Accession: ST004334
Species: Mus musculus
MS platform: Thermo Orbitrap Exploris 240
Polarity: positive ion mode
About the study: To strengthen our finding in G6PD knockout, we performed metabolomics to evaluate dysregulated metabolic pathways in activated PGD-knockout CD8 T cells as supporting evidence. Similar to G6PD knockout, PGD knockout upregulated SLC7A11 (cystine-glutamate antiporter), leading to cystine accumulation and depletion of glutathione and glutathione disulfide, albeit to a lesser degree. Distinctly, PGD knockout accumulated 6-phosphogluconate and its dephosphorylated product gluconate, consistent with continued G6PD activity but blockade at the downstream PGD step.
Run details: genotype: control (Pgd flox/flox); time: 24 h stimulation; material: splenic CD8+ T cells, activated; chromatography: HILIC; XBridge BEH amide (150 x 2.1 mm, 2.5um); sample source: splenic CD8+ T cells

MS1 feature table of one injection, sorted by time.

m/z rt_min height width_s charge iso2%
226.045 10.23 6.1e4 17 - -
321.010 10.23 5.3e4 7 - -
148.004 10.26 5.0e5 6 - -
169.986 10.26 3.0e5 6 - -
157.017 10.26 7.2e4 16 - -
279.038 10.26 4.5e4 17 - -
140.002 10.28 5.3e5 21 - -
181.033 10.28 3.4e5 15 - -
204.995 10.28 1.7e5 41 - -
185.959 10.28 5.5e4 16 - -
124.024 10.28 4.6e4 43 - -
297.202 10.31 5.9e5 87 1 -
200.023 10.31 2.4e5 17 - -
350.049 10.31 1.2e5 10 - -
206.057 10.31 8.1e4 10 - -
316.982 10.31 6.8e4 14 - -
253.176 10.33 3.7e5 17 1 -
181.029 10.33 2.3e5 17 1 -
475.064 10.33 1.1e5 11 - -
383.116 10.33 7.0e4 9 - -
328.067 10.33 7.0e4 13 - -
237.944 10.33 6.4e4 18 - -
441.997 10.33 5.5e4 14 - -
353.053 10.33 4.1e4 9 - -
497.046 10.33 3.8e4 9 - -
158.012 10.35 6.5e4 16 - -
453.082 10.35 6.2e4 11 - -
184.045 10.35 5.6e4 19 - -
175.985 10.35 5.2e4 10 - -
142.035 10.35 4.2e4 10 - -
456.086 10.35 3.9e4 12 - -
202.078 10.37 5.3e5 14 - -
144.982 10.37 4.4e5 6 - -
157.133 10.37 2.6e5 6 - -
184.075 10.37 2.0e5 8 - -
127.021 10.37 5.9e4 6 - -
357.088 10.37 4.0e4 10 - -
393.159 10.39 2.5e5 10 1 -
687.216 10.39 5.6e4 7 1 -
817.041 10.39 5.5e4 11 1 27
